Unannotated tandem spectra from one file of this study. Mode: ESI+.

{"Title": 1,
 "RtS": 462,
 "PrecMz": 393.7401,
 "peakList": [[393.7398, 100]]}

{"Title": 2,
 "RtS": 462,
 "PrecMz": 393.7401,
 "peakList": [[86.0965, 35], [307.1346, 19], [309.1511, 83], [327.1617, 100], [350.1776, 18]]}

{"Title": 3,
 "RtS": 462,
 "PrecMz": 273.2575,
 "peakList": [[273.2575, 100]]}

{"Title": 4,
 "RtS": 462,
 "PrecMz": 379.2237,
 "peakList": [[243.0991, 100], [379.2236, 61]]}

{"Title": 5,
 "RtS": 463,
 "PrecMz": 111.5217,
 "peakList": [[109.5217, 36], [111.5189, 25], [111.5217, 100]]}

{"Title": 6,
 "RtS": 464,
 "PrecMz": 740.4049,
 "peakList": [[740.4048, 100]]}

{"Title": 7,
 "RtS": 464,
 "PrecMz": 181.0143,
 "peakList": [[116.9718, 100], [139.9878, 46]]}

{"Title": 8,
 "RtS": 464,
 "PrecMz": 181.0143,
 "peakList": [[116.9718, 100], [139.9878, 45]]}

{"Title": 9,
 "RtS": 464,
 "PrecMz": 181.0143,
 "peakList": [[116.9718, 100], [139.9879, 50]]}

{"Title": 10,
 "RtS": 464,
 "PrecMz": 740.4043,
 "peakList": [[164.0082, 2], [221.0421, 4], [423.0964, 72], [450.1445, 2], [468.1544, 21], [604.2794, 18], [740.4039, 100]]}

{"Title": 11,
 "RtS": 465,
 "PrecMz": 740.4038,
 "peakList": [[221.0419, 4], [423.0959, 68], [468.1539, 20], [604.2787, 20], [740.4032, 100]]}

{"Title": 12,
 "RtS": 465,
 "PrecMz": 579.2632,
 "peakList": [[257.0725, 4], [279.0544, 58], [399.1481, 93], [443.1379, 12], [579.2630, 100]]}

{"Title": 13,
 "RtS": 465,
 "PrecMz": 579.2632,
 "peakList": [[381.1378, 10], [399.1482, 100], [425.1274, 15], [443.1382, 10], [579.2630, 74]]}

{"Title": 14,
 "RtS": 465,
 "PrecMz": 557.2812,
 "peakList": [[147.0805, 100], [257.0725, 25], [377.1663, 49], [403.1457, 35], [421.1559, 76]]}

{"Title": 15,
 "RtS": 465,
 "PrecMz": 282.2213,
 "peakList": [[282.2213, 100]]}

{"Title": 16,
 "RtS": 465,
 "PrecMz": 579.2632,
 "peakList": [[381.1377, 9], [399.1482, 100], [425.1272, 13], [443.1385, 9], [579.2629, 78]]}

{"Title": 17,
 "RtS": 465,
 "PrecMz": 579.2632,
 "peakList": [[279.0546, 53], [399.1483, 97], [443.1382, 13], [579.2633, 100]]}

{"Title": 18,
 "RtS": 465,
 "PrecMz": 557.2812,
 "peakList": [[421.1559, 100], [422.1592, 27], [423.1622, 4], [557.2813, 79]]}

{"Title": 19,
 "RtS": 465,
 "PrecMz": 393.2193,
 "peakList": [[307.1345, 10], [309.1509, 26], [311.1661, 16], [327.1615, 24], [329.1772, 100], [347.1877, 59], [352.1931, 32], [370.2036, 16], [393.2218, 6]]}

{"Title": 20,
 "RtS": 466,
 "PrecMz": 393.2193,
 "peakList": [[213.9562, 5], [307.1349, 10], [309.1510, 23], [311.1663, 16], [327.1616, 19], [329.1772, 100], [347.1877, 57], [352.1931, 34], [370.2035, 17], [393.2216, 6]]}

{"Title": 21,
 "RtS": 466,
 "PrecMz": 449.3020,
 "peakList": [[449.3022, 100]]}

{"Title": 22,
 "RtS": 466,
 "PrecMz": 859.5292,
 "peakList": [[859.5294, 100]]}

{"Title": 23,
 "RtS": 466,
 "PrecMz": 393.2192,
 "peakList": [[69.0699, 5], [307.1350, 9], [309.1508, 17], [311.1660, 17], [327.1614, 12], [329.1770, 100], [347.1875, 58], [352.1929, 31], [370.2035, 16], [393.2231, 6]]}

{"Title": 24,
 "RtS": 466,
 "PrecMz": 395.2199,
 "peakList": [[69.0700, 16], [116.9721, 14], [158.9951, 12], [173.0107, 18], [174.9900, 30], [177.0057, 13], [189.0056, 27], [313.1669, 29], [331.1776, 100], [349.1884, 83], [354.1937, 48], [367.1989, 24], [372.2041, 38]]}

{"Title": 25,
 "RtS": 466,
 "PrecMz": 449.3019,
 "peakList": [[158.9641, 2], [172.9563, 4], [174.9569, 1], [221.1751, 9], [226.1802, 12], [227.1833, 2], [228.1958, 17], [229.1992, 2], [236.1621, 8], [244.1907, 11], [245.1940, 1], [249.1700, 1], [250.1777, 23], [251.1809, 4], [266.1726, 12], [267.1761, 2], [362.3026, 7], [363.3062, 2], [393.2196, 12], [394.2229, 3], [395.2200, 14], [396.2236, 3], [397.2154, 5], [398.2187, 1], [408.3081, 100], [409.3113, 25], [410.3146, 3], [449.3021, 22]]}

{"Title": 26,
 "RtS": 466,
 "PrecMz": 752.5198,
 "peakList": [[752.5201, 100]]}

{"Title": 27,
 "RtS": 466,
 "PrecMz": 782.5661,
 "peakList": [[221.1750, 2], [226.1800, 6], [228.1957, 8], [229.1991, 1], [236.1619, 2], [244.1906, 5], [250.1776, 5], [266.1725, 3], [362.3024, 2], [393.2194, 3], [395.2197, 2], [408.3080, 23], [409.3112, 5], [449.3020, 3], [752.5201, 34], [753.5232, 15], [754.5350, 100], [755.5385, 45], [756.5411, 11], [757.5443, 2], [782.5660, 23]]}

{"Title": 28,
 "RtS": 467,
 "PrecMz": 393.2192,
 "peakList": [[69.0699, 4], [307.1352, 8], [309.1508, 16], [311.1659, 16], [327.1613, 11], [329.1770, 100], [347.1875, 57], [352.1928, 35], [365.1970, 4], [370.2033, 18], [393.2217, 6]]}

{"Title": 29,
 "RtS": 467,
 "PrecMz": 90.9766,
 "peakList": [[90.9766, 100]]}

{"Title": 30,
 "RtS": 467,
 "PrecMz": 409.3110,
 "peakList": [[226.1799, 60], [227.1832, 9], [228.1956, 28], [229.1991, 3], [244.1905, 10], [250.1775, 18], [251.1806, 2], [409.3110, 100]]}

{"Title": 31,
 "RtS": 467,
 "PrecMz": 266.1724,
 "peakList": [[220.1671, 3], [266.1725, 100]]}

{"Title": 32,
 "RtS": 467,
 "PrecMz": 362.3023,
 "peakList": [[362.3023, 100]]}

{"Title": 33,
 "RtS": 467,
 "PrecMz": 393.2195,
 "peakList": [[90.9767, 69], [158.9641, 7], [172.9563, 18], [174.9533, 4], [174.9569, 5], [176.9528, 3], [221.1751, 37], [222.1782, 3], [226.1802, 53], [227.1833, 7], [228.1958, 73], [229.1992, 10], [236.1621, 33], [237.1654, 4], [244.1907, 46], [245.1940, 6], [249.1700, 6], [250.1777, 100], [251.1809, 15], [266.1726, 53], [267.1761, 8], [362.3026, 31], [363.3062, 7], [391.2243, 3], [393.2196, 52]]}

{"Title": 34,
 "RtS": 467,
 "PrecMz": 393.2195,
 "peakList": [[307.1353, 9], [309.1509, 15], [311.1663, 16], [327.1616, 11], [329.1772, 100], [347.1877, 59], [352.1931, 32], [365.1987, 5], [370.2036, 15], [393.2230, 6]]}

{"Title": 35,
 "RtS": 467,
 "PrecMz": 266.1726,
 "peakList": [[220.1673, 3], [266.1727, 100]]}

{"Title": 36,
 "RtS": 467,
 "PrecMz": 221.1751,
 "peakList": [[81.0186, 100], [94.0264, 85]]}

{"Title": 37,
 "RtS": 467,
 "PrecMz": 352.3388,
 "peakList": [[59.0313, 17], [73.0468, 18], [75.0260, 26], [77.0417, 20], [91.0573, 30], [93.0366, 42], [329.3230, 100], [352.3389, 72]]}

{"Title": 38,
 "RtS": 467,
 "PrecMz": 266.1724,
 "peakList": [[220.1671, 3], [266.1725, 100]]}

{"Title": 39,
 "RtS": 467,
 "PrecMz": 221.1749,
 "peakList": [[81.0185, 100], [94.0263, 83]]}

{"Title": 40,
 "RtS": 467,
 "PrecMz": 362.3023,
 "peakList": [[362.3024, 100]]}

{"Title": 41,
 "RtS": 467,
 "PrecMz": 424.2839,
 "peakList": [[424.2840, 100]]}

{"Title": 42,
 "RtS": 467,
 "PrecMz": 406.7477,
 "peakList": [[406.7479, 100]]}

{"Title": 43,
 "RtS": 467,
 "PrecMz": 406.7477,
 "peakList": [[86.0965, 71], [309.1511, 67], [327.1615, 83], [337.1823, 84], [355.1929, 100]]}

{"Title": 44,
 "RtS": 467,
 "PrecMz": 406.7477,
 "peakList": [[86.0964, 81], [309.1510, 69], [327.1614, 76], [337.1822, 88], [355.1926, 100]]}

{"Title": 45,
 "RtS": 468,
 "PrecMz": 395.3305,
 "peakList": [[395.3304, 100]]}

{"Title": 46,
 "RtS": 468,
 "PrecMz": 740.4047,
 "peakList": [[221.0418, 4], [423.0963, 59], [468.1540, 13], [604.2794, 16], [740.4033, 100]]}

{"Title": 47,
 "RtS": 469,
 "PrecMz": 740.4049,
 "peakList": [[559.1310, 100], [560.1317, 48], [561.1289, 32], [562.1290, 11], [740.4050, 59]]}

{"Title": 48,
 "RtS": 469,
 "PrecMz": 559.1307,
 "peakList": [[409.2742, 20], [559.1307, 100]]}

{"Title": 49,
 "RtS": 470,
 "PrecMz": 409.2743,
 "peakList": [[81.0185, 2], [105.0369, 2], [236.1617, 1], [237.1653, 1], [250.1777, 2], [251.1810, 2], [345.2766, 1], [409.2741, 100]]}

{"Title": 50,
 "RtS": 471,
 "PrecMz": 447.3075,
 "peakList": [[447.3076, 100]]}

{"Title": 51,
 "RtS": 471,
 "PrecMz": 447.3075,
 "peakList": [[165.0523, 4], [447.3076, 100]]}
